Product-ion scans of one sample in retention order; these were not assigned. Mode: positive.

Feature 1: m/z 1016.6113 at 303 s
mz,intensity
244.126,6
462.267,15
463.281,10
464.281,100
465.289,33
466.284,17
480.274,28
482.287,47
483.296,17
498.285,14
499.281,7
500.307,10
504.271,12
516.304,11
517.320,7
520.244,10
522.286,46
523.282,13

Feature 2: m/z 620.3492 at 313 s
mz,intensity
125.990,7
247.932,6
290.926,8
331.950,10
333.949,7
351.956,7
353.950,9
393.975,17
413.973,12
415.974,12
455.988,16
457.984,10
475.994,22
477.990,49
540.004,100
541.009,14
558.016,34
559.020,6

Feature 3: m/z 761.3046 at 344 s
mz,intensity
129.100,8
136.074,7
184.073,100
185.079,8
297.123,6
299.138,79
300.144,24
475.172,42
476.173,13

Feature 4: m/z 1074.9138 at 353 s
mz,intensity
230.107,9
257.124,6
275.135,34
276.136,12
358.172,11
359.154,11
376.182,100
377.190,16
471.257,6
504.242,52
505.253,20
600.292,6
617.320,44
618.332,16
716.386,5
717.399,7
845.447,7
846.428,6

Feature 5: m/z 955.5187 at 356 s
mz,intensity
230.115,12
242.154,12
258.107,15
275.134,51
325.189,10
358.170,19
359.163,12
360.218,8
376.183,100
377.190,18
471.259,14
487.206,13
504.240,64
570.325,12
617.334,39
618.326,9
716.400,8
845.441,12

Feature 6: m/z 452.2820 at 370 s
mz,intensity
95.087,15
97.100,7
98.984,16
107.090,7
109.091,5
121.099,15
124.012,6
135.097,7
135.115,22
139.074,5
153.127,9
155.012,6
173.026,7
198.037,6
237.215,14
280.249,39
311.252,100
312.256,29

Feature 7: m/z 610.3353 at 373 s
mz,intensity
97.028,7
109.106,11
137.135,8
158.056,9
158.084,28
161.122,11
175.161,7
176.097,13
201.164,7
220.003,12
220.041,28
263.229,9
294.068,10
337.274,100
338.233,7
338.271,28
399.326,24
400.342,8

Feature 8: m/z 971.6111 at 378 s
mz,intensity
159.077,6
173.066,6
184.062,6
195.005,6
276.183,6
299.170,6
337.272,11
466.290,5
476.293,5
479.258,7
494.198,8
494.268,27
494.327,100
495.271,9
495.324,12
496.239,6
500.260,6
881.178,7

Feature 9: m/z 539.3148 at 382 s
mz,intensity
86.099,5
104.107,8
146.980,70
184.071,11
240.097,13
337.269,39
359.250,9
483.245,100
484.249,6

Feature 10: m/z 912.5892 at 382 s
mz,intensity
121.088,5
146.993,8
184.074,12
306.290,5
337.268,12
338.242,5
392.157,6
478.293,6
483.207,19
483.256,24
484.246,6
484.272,12
542.098,6
542.325,100
543.284,8
543.337,23
544.350,8

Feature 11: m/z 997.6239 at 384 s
mz,intensity
184.073,96
185.075,4
478.295,9
520.341,100
521.342,32
522.338,4

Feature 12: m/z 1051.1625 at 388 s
mz,intensity
104.104,21
478.297,12
479.300,11
479.344,8
520.289,23
520.339,100
521.346,28
542.083,7
542.319,56
543.326,13
544.344,44
545.334,7
546.353,6
623.450,7
1039.682,28
1040.660,12
1040.734,9
1041.694,12

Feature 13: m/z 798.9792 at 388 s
mz,intensity
104.106,100
105.108,7
184.072,9
483.261,16
520.340,20
521.339,10
539.826,4
540.303,4
542.203,4
542.233,6
542.324,62
543.327,25
544.352,9
545.341,4
566.330,9

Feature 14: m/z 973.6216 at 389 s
mz,intensity
104.107,5
184.074,16
520.260,4
520.343,100
521.347,29
522.344,7

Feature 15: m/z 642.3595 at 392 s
mz,intensity
106.066,5
122.060,11
140.071,20
152.070,29
170.081,7
188.090,63
189.093,4
206.100,10
220.037,17
294.070,11
339.288,100
340.291,26
341.295,6
540.308,10
558.320,23
559.332,6

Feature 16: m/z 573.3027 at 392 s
mz,intensity
86.095,4
95.086,6
98.984,9
155.010,11
184.073,100
185.078,7
239.233,4
313.270,45
314.277,17
387.284,6

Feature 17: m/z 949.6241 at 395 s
mz,intensity
184.073,72
496.340,100
497.342,23

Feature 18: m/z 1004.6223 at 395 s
mz,intensity
184.076,100
185.080,10
313.276,5
454.295,9
496.342,88
497.348,22
498.345,5

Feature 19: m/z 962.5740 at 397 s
mz,intensity
184.073,12
216.060,6
282.276,4
313.270,51
314.276,11
393.234,11
436.276,20
437.277,6
438.282,4
454.289,100
455.295,24
456.300,4
518.326,7

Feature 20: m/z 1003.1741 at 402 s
mz,intensity
496.337,100
497.341,30
518.321,16
991.671,30
992.678,16
993.671,4

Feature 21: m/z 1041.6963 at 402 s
mz,intensity
104.106,31
184.042,4
184.074,13
185.078,5
478.348,4
496.250,6
496.340,100
497.340,31
498.353,5
518.332,19
519.314,4
546.279,6
546.354,82
547.365,30
548.353,9
1041.706,30

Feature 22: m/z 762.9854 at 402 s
mz,intensity
104.107,100
184.072,17
459.242,6
496.340,6
515.318,6
515.824,5
518.323,30
519.332,6

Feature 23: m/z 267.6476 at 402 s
mz,intensity
86.098,7
104.108,28
112.991,21
125.000,9
125.064,5
131.004,20
136.930,6
154.944,10
180.956,9
184.073,100
190.968,9
191.032,5
198.973,12
210.972,11
216.955,7
216.979,10
228.976,7
228.996,10

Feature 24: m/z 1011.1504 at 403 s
mz,intensity
104.104,28
170.918,5
184.073,13
480.308,7
480.334,9
481.291,5
496.341,100
497.351,30
498.340,7
518.264,18
518.323,84
519.307,22
520.332,9
522.330,6
522.383,9
523.358,8
531.280,8
534.341,5

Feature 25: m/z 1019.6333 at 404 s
mz,intensity
104.108,8
184.074,62
185.076,5
496.342,100
497.345,28
498.347,6
518.322,8
520.337,4
522.358,64
523.359,16
524.366,5
544.345,4
1017.689,23

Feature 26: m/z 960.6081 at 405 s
mz,intensity
339.289,31
340.293,7
462.297,18
463.301,5
480.308,100
481.311,26
482.314,5

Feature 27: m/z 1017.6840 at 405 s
mz,intensity
104.107,11
184.075,89
185.077,7
480.307,5
496.241,5
496.344,100
497.352,30
504.349,7
518.315,10
520.341,5
522.362,88
523.363,25

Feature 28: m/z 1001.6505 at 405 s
mz,intensity
184.072,66
185.076,4
480.308,14
496.338,4
518.324,6
522.354,100
523.358,32
524.365,5

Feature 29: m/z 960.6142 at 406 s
mz,intensity
184.075,11
216.064,5
339.294,49
340.298,13
419.268,5
462.303,19
463.311,8
480.318,100
481.320,35
482.330,5
522.372,7

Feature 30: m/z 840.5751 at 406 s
mz,intensity
146.980,11
339.286,4
485.263,40
486.262,10
542.324,5
544.336,100
545.341,30
546.343,7

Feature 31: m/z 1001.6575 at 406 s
mz,intensity
184.075,94
185.077,11
339.290,13
462.307,6
480.317,31
481.305,5
496.346,9
518.325,20
520.342,7
522.363,100
523.368,33
524.289,7
524.367,6
544.348,5

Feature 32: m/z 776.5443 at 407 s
mz,intensity
184.078,5
198.052,4
216.060,10
265.243,11
308.292,9
339.286,100
340.287,27
341.292,6
393.253,5
419.261,9
462.289,20
463.302,4
480.304,59
481.313,14
482.308,8

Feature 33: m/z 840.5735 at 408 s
mz,intensity
104.108,8
146.980,6
184.075,4
339.286,8
459.263,5
483.250,9
485.215,7
485.264,32
486.273,8
518.321,5
542.315,13
543.312,4
543.338,5
544.340,100
545.337,31
546.280,21

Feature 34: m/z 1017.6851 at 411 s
mz,intensity
104.107,18
184.073,16
496.339,100
497.343,19
504.342,8
522.356,82
523.367,18
524.363,10
1017.684,25

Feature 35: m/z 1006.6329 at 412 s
mz,intensity
104.106,5
184.071,13
504.364,5
522.364,100
523.364,28
524.355,8

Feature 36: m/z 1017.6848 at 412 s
mz,intensity
104.107,37
184.072,36
261.130,4
313.273,5
496.342,100
497.342,39
498.361,10
511.349,6
522.349,86
523.356,36
524.360,5
529.247,5
544.338,11
1017.681,40

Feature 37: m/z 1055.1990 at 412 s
mz,intensity
480.301,4
522.355,100
523.359,17
524.352,6
544.326,31
545.340,23
574.312,8
1039.667,5
1043.714,20
1044.703,15
1053.214,6

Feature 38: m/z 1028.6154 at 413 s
mz,intensity
104.106,13
105.118,5
183.058,5
184.061,9
187.103,5
485.270,9
519.323,5
522.289,6
522.364,26
523.369,9
544.341,100
545.325,19
545.355,29
735.078,5
892.392,7

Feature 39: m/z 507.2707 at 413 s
mz,intensity
86.088,8
104.106,11
107.084,6
122.112,6
124.979,6
176.990,30
184.072,100
188.917,5
195.004,50
228.132,5
252.111,5
313.271,31
314.268,6
365.301,17
369.233,5
415.210,7
434.234,6
507.272,10

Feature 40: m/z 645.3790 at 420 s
mz,intensity
122.060,6
140.071,5
152.069,13
170.078,6
188.091,42
189.092,5
206.102,11
220.036,12
276.065,4
294.072,12
341.303,100
342.307,23
349.235,6
351.247,4
542.322,12
543.320,5
560.333,18
561.348,5

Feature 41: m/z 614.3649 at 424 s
mz,intensity
122.058,14
140.072,13
148.041,6
158.079,41
159.083,7
176.090,27
177.088,5
195.103,5
220.035,6
294.068,7
319.226,5
341.303,100
342.311,13
343.313,6
542.328,5
543.312,5
560.332,12

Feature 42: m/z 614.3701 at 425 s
mz,intensity
95.087,5
122.059,20
123.066,5
140.067,17
158.081,72
176.089,20
177.095,4
220.039,10
276.057,9
294.077,14
341.231,10
341.253,9
341.305,100
342.307,20
447.285,4
542.322,7
560.298,4
560.339,4

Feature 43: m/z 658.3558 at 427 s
mz,intensity
103.057,6
120.042,17
122.059,9
127.064,5
138.051,7
156.068,7
166.050,100
167.006,6
167.050,13
184.059,30
202.071,6
220.083,18
267.270,6
327.251,6
341.252,6
341.303,38
389.011,8
568.305,6

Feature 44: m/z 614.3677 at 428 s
mz,intensity
122.058,12
140.071,24
158.079,50
176.091,21
220.036,15
276.059,5
294.073,10
341.301,100
342.304,24
542.322,10
560.333,9

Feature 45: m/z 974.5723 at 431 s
mz,intensity
88.038,5
106.050,22
155.012,11
260.054,6
341.305,100
342.307,22
354.298,11
421.273,42
422.269,9
508.305,40
509.304,7
524.365,6
526.313,60
527.312,19
528.319,5

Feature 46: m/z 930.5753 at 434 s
mz,intensity
184.071,10
341.163,19
341.215,14
341.286,80
341.354,20
341.406,10
342.285,33
464.291,36
465.314,8
482.235,34
482.291,100
482.376,25
482.467,26
482.545,14
483.166,9
483.293,16
483.325,18
483.392,12

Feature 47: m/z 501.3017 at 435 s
mz,intensity
104.119,5
161.092,5
195.005,14
201.080,5
236.127,5
327.266,7
341.294,18
443.250,18
461.268,100
462.264,7
477.224,8

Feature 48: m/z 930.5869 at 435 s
mz,intensity
106.051,9
184.073,58
216.057,9
267.266,7
310.311,9
341.268,15
341.306,100
342.304,27
421.244,12
426.346,7
464.317,20
482.220,7
482.324,80
483.332,24
508.302,10
524.365,26
526.301,13
546.341,8

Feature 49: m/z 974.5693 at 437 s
mz,intensity
184.070,100
185.074,13
341.307,45
342.276,7
342.303,9
343.322,7
354.291,10
421.263,16
422.268,7
488.241,6
508.278,7
508.324,12
524.356,50
525.368,17
526.278,25
526.332,17
527.283,9
546.302,7

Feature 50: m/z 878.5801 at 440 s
mz,intensity
88.038,4
106.049,10
155.010,10
260.050,6
341.303,100
342.307,17
421.269,29
422.275,7
508.300,17
509.306,5
526.312,37
527.315,9

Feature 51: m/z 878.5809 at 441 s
mz,intensity
106.051,17
155.009,6
173.020,4
260.053,8
341.306,100
342.309,27
354.301,6
421.272,34
422.275,8
508.308,18
526.314,32
527.316,11

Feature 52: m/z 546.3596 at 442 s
mz,intensity
86.097,4
104.111,42
146.986,41
184.078,8
341.312,26
342.314,6
461.274,5
487.288,100
488.295,26
489.291,5
546.361,6

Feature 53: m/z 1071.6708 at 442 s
mz,intensity
104.109,12
487.289,8
524.375,16
525.383,5
546.361,100
547.364,30
548.370,5
1069.734,22

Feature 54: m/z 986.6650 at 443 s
mz,intensity
104.107,12
184.076,12
524.379,100
525.378,29
526.380,4
546.358,8

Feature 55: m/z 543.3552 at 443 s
mz,intensity
104.109,75
146.984,9
341.310,7
487.287,100
488.290,7

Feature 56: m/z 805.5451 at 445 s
mz,intensity
104.110,15
184.078,100
185.077,10
450.838,4
458.307,6
546.335,14
546.375,22

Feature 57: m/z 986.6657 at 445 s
mz,intensity
104.109,10
184.075,10
524.383,100
525.387,27
526.377,5
546.367,17
547.373,7

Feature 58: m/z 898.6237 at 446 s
mz,intensity
104.109,19
487.289,19
546.360,100
547.364,27

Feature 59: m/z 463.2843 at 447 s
mz,intensity
95.089,6
97.105,4
98.984,25
109.102,5
119.084,5
127.015,6
155.012,32
183.042,27
294.260,7
294.317,100
312.328,21
337.273,9
338.273,4
392.288,9

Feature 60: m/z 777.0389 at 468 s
mz,intensity
136.074,5
182.081,19
184.070,4
337.273,18
401.266,100
402.269,18
407.258,7
420.312,14
421.311,5
425.260,7

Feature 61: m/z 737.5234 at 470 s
mz,intensity
245.230,19
246.226,6
263.235,67
264.241,16
337.277,17
355.286,13
377.268,53
378.269,100
379.274,71
380.275,16
383.247,15
383.741,7
384.258,6
408.202,8
409.203,31
411.205,39
412.208,13
413.198,18

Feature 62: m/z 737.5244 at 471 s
mz,intensity
122.025,9
245.224,28
263.235,81
264.239,14
313.089,7
335.165,10
337.271,22
338.276,7
377.265,77
378.268,100
379.270,84
380.276,32
383.244,12
384.248,10
409.197,28
411.201,42
412.205,10
413.201,12

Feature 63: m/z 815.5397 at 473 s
mz,intensity
183.038,7
184.073,15
185.074,5
313.272,10
461.263,100
462.263,23
463.266,5

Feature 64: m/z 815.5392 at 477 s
mz,intensity
148.997,6
184.072,26
313.261,5
340.306,5
440.251,4
461.183,9
461.268,100
462.276,27
465.336,6
570.241,5

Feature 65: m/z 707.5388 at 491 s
mz,intensity
184.069,21
353.261,16
377.259,100
378.262,19
378.315,5
379.265,5

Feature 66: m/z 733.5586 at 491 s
mz,intensity
184.071,64
185.070,10
353.264,13
377.264,9
377.312,5
401.267,10
402.263,7
403.278,100
403.334,23
404.272,19
405.277,7

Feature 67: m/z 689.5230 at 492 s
mz,intensity
239.231,24
265.258,8
313.272,40
314.275,14
353.216,7
353.262,50
354.268,100
355.271,93
356.271,38
358.277,8
359.165,9
363.257,6
387.208,8
413.307,8
461.236,8
479.252,13
480.256,12
481.255,8

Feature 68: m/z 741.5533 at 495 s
mz,intensity
247.233,5
253.139,5
265.249,12
379.279,68
380.283,100
381.285,72
382.290,22
383.762,5
384.197,7
385.264,18
385.759,8
386.260,11
413.216,8

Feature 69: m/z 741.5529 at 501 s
mz,intensity
247.238,5
265.254,23
339.287,9
357.302,7
379.279,53
380.285,100
381.288,75
382.290,20
385.260,6
411.219,5
413.220,23
415.214,8

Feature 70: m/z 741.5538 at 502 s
mz,intensity
184.072,4
265.251,21
266.251,4
339.286,9
357.299,6
379.279,62
380.282,100
381.285,80
382.288,23
385.264,5
386.257,5
411.216,7
413.219,15
414.219,8
415.217,8

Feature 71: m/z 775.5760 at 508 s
mz,intensity
133.079,9
146.975,11
184.076,11
288.103,4
334.348,4
377.257,13
379.181,5
379.216,4
379.287,23
380.298,4
419.282,100
420.282,40
506.270,4
632.602,4
721.467,5

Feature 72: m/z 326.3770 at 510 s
mz,intensity
107.089,6
121.102,6
175.082,4
184.190,6
184.211,10
186.218,100
187.226,8
235.164,4
326.373,71

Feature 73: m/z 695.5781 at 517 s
mz,intensity
339.286,100
340.290,22
377.268,38
378.267,13
379.281,85
380.283,20

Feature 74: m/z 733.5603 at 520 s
mz,intensity
184.073,30
377.265,100
378.273,31
379.282,67
380.286,5

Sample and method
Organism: Mus musculus
Acquired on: maXis
Study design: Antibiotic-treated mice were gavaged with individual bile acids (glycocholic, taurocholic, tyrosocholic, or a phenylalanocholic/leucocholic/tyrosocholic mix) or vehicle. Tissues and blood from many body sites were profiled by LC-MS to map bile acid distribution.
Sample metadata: treatment: gavage of phenylalanocholic, leucocholic and tyrosocholic acid mix; health: healthy; background: antibiotic treated (ampicillin, vancomycin, neomycin, metronidazole); method: C18 reverse phase, ESI positive, maXis Impact HD; extract: methanol-water (7:3); material: duodenum
Data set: Antibiotic Mice All Tissue
Keywords: Antibiotics, Bile Acids, Mice tissue
Repository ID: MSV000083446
